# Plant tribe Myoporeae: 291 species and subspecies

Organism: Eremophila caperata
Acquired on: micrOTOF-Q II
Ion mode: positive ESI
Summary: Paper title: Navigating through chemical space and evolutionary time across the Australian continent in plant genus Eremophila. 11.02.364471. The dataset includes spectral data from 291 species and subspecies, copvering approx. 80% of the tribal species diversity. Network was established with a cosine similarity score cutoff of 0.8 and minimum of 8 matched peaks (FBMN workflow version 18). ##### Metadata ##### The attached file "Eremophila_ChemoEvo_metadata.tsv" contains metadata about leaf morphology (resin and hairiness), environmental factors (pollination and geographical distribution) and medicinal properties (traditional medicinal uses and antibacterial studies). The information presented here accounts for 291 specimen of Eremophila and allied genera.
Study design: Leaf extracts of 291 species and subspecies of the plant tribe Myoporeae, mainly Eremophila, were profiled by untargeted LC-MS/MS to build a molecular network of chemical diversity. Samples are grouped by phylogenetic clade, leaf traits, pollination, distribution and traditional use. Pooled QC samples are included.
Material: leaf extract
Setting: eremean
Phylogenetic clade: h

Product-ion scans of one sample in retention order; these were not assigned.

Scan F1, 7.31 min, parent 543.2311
```text
121.102 | 999
149.096 | 618
167.105 | 552
179.068 | 547
177.058 | 397
197.079 | 359
311.145 | 231
169.086 | 184
93.070 | 161
123.116 | 139
139.115 | 131
169.118 | 126
329.158 | 126
507.227 | 120
127.039 | 118
195.071 | 108
122.103 | 107
151.081 | 98
489.220 | 94
327.158 | 94
345.167 | 91
133.075 | 87
299.172 | 81
283.179 | 79
150.100 | 77
293.143 | 70
123.078 | 66
81.070 | 66
```

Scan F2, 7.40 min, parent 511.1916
```text
131.049 | 999
293.101 | 377
177.058 | 297
201.029 | 109
132.051 | 81
149.058 | 70
127.039 | 64
275.100 | 64
294.110 | 61
151.087 | 54
163.040 | 43
178.059 | 43
133.055 | 41
276.088 | 36
277.127 | 30
121.020 | 29
165.049 | 28
373.226 | 28
227.121 | 27
285.062 | 26
104.071 | 25
295.147 | 25
173.123 | 24
123.049 | 24
```

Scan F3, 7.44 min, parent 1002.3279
```text
293.101 | 999
311.114 | 248
294.103 | 145
510.203 | 93
312.117 | 29
511.193 | 29
131.048 | 26
493.175 | 21
295.116 | 20
```

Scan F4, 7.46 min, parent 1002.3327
```text
293.102 | 999
311.114 | 304
294.106 | 156
510.194 | 104
312.120 | 46
511.191 | 32
131.046 | 31
```

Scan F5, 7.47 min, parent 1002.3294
```text
293.102 | 999
311.113 | 298
294.105 | 153
510.197 | 107
312.117 | 49
511.199 | 34
131.050 | 33
295.106 | 27
475.159 | 22
```

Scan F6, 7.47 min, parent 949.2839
```text
293.103 | 999
457.144 | 528
131.049 | 368
639.201 | 296
475.157 | 186
275.094 | 171
347.107 | 167
597.192 | 145
294.105 | 138
657.215 | 131
347.160 | 118
458.154 | 111
439.134 | 110
165.052 | 106
397.115 | 90
749.229 | 89
621.184 | 85
183.061 | 76
641.238 | 66
658.205 | 65
132.051 | 58
329.097 | 54
305.099 | 53
598.184 | 50
750.255 | 48
931.338 | 48
640.217 | 47
147.046 | 47
```

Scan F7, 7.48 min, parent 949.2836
```text
293.102 | 999
457.153 | 445
131.049 | 287
639.197 | 244
294.105 | 175
165.050 | 156
657.218 | 124
458.160 | 122
347.112 | 116
640.205 | 116
275.093 | 106
475.154 | 103
439.134 | 96
397.130 | 78
597.188 | 72
749.230 | 64
415.137 | 60
440.138 | 58
147.040 | 57
329.096 | 55
598.191 | 55
276.092 | 51
658.232 | 48
348.127 | 46
123.057 | 45
621.225 | 45
441.140 | 43
605.202 | 43
```

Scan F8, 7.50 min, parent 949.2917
```text
293.099 | 999
457.149 | 346
131.048 | 315
639.216 | 251
657.217 | 176
275.089 | 176
475.159 | 168
597.189 | 133
183.064 | 131
621.198 | 123
640.212 | 122
458.150 | 111
347.119 | 97
423.148 | 97
165.057 | 93
749.235 | 85
397.127 | 84
622.220 | 80
579.184 | 80
294.109 | 78
439.138 | 74
598.211 | 68
931.277 | 65
658.211 | 60
750.209 | 47
415.142 | 47
455.121 | 44
476.169 | 44
```

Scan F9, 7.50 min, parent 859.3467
```text
293.101 | 999
331.187 | 402
349.199 | 198
294.110 | 171
131.048 | 153
332.193 | 114
311.110 | 72
350.212 | 54
275.088 | 35
295.108 | 25
459.137 | 23
351.207 | 22
183.065 | 21
733.159 | 21
331.360 | 21
```

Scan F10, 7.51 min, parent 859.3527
```text
293.101 | 999
331.190 | 341
349.202 | 209
294.104 | 183
131.049 | 139
350.208 | 81
332.194 | 78
295.112 | 49
311.101 | 48
183.063 | 30
313.179 | 24
275.085 | 21
```

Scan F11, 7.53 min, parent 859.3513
```text
293.102 | 999
331.189 | 379
349.200 | 192
294.104 | 140
131.049 | 121
332.187 | 86
350.198 | 57
311.110 | 53
475.160 | 35
275.093 | 33
351.217 | 30
295.116 | 27
149.058 | 23
183.062 | 23
313.182 | 22
132.050 | 21
```

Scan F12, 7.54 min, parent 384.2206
```text
331.190 | 999
313.180 | 584
349.198 | 454
269.188 | 296
332.194 | 284
271.130 | 244
255.144 | 212
257.127 | 210
187.072 | 151
314.183 | 151
213.131 | 121
350.209 | 100
258.126 | 97
201.123 | 90
332.235 | 83
315.209 | 80
229.128 | 77
350.259 | 77
217.130 | 67
245.121 | 63
295.195 | 63
217.086 | 60
171.078 | 57
215.147 | 55
243.103 | 55
334.188 | 55
```
